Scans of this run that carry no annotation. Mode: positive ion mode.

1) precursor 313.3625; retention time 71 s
| m/z | rel. int. |
|---|---|
| 109.080 | 284 |
| 171.055 | 241 |
| 211.044 | 253 |
| 227.110 | 758 |
| 228.158 | 399 |
| 253.099 | 346 |
| 257.157 | 389 |
| 267.116 | 999 |
| 295.169 | 997 |
| 296.049 | 258 |

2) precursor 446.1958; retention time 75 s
| m/z | rel. int. |
|---|---|
| 249.920 | 392 |
| 250.938 | 466 |
| 336.011 | 539 |
| 354.015 | 751 |
| 364.011 | 845 |
| 380.988 | 999 |
| 381.956 | 383 |
| 399.042 | 468 |
| 399.970 | 416 |
| 409.012 | 451 |

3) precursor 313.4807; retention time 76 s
| m/z | rel. int. |
|---|---|
| 109.106 | 292 |
| 197.077 | 222 |
| 227.104 | 588 |
| 228.151 | 252 |
| 253.181 | 434 |
| 257.203 | 326 |
| 267.174 | 999 |
| 268.172 | 252 |
| 295.112 | 481 |
| 296.217 | 389 |

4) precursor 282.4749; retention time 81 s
| m/z | rel. int. |
|---|---|
| 121.115 | 95 |
| 135.145 | 150 |
| 149.132 | 210 |
| 151.146 | 91 |
| 163.074 | 101 |
| 177.140 | 121 |
| 191.191 | 98 |
| 247.175 | 999 |
| 248.183 | 148 |
| 265.211 | 813 |

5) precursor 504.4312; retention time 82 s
| m/z | rel. int. |
|---|---|
| 256.866 | 563 |
| 344.906 | 467 |
| 374.022 | 599 |
| 444.051 | 618 |
| 445.976 | 624 |
| 478.066 | 461 |
| 483.897 | 553 |
| 485.049 | 459 |
| 486.968 | 999 |
| 487.783 | 712 |

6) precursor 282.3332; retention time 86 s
| m/z | rel. int. |
|---|---|
| 121.117 | 107 |
| 128.100 | 106 |
| 149.084 | 136 |
| 163.100 | 136 |
| 245.150 | 195 |
| 247.232 | 999 |
| 248.260 | 162 |
| 263.267 | 107 |
| 265.178 | 896 |
| 266.232 | 106 |

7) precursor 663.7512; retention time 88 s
| m/z | rel. int. |
|---|---|
| 336.117 | 77 |
| 408.009 | 75 |
| 495.154 | 167 |
| 496.201 | 189 |
| 535.964 | 81 |
| 551.261 | 775 |
| 551.455 | 75 |
| 552.184 | 258 |
| 607.299 | 999 |
| 608.300 | 276 |

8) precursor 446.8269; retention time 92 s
| m/z | rel. int. |
|---|---|
| 232.902 | 498 |
| 288.053 | 524 |
| 384.133 | 529 |
| 385.135 | 516 |
| 389.898 | 682 |
| 408.937 | 952 |
| 409.086 | 651 |
| 427.940 | 724 |
| 429.074 | 999 |
| 431.022 | 695 |

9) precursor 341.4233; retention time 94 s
| m/z | rel. int. |
|---|---|
| 109.087 | 882 |
| 182.053 | 999 |
| 234.022 | 632 |
| 253.209 | 654 |
| 276.772 | 721 |
| 285.180 | 845 |
| 295.051 | 737 |
| 312.107 | 709 |
| 315.116 | 635 |
| 322.012 | 736 |

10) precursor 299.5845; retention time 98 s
| m/z | rel. int. |
|---|---|
| 129.973 | 40 |
| 171.993 | 99 |
| 220.007 | 40 |
| 221.065 | 46 |
| 245.116 | 40 |
| 256.977 | 240 |
| 257.960 | 162 |
| 280.992 | 52 |
| 281.959 | 58 |
| 283.122 | 999 |

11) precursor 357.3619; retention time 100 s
| m/z | rel. int. |
|---|---|
| 254.005 | 419 |
| 256.870 | 258 |
| 258.007 | 326 |
| 305.272 | 272 |
| 309.804 | 264 |
| 311.102 | 334 |
| 317.221 | 335 |
| 318.897 | 256 |
| 338.282 | 496 |
| 339.152 | 999 |

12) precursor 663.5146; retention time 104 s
| m/z | rel. int. |
|---|---|
| 336.092 | 152 |
| 495.242 | 431 |
| 496.296 | 202 |
| 551.242 | 999 |
| 552.247 | 266 |
| 552.431 | 84 |
| 607.355 | 944 |
| 608.360 | 329 |
| 623.949 | 112 |
| 645.872 | 107 |

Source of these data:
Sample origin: Fungi
Acquired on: amaZon X
Preparation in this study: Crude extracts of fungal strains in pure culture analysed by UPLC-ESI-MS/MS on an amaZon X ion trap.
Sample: method: UPLC-ESI-MS/MS, amaZon X; setting: root endosphere isolate; material: crude extract of pure fungal culture
Dataset: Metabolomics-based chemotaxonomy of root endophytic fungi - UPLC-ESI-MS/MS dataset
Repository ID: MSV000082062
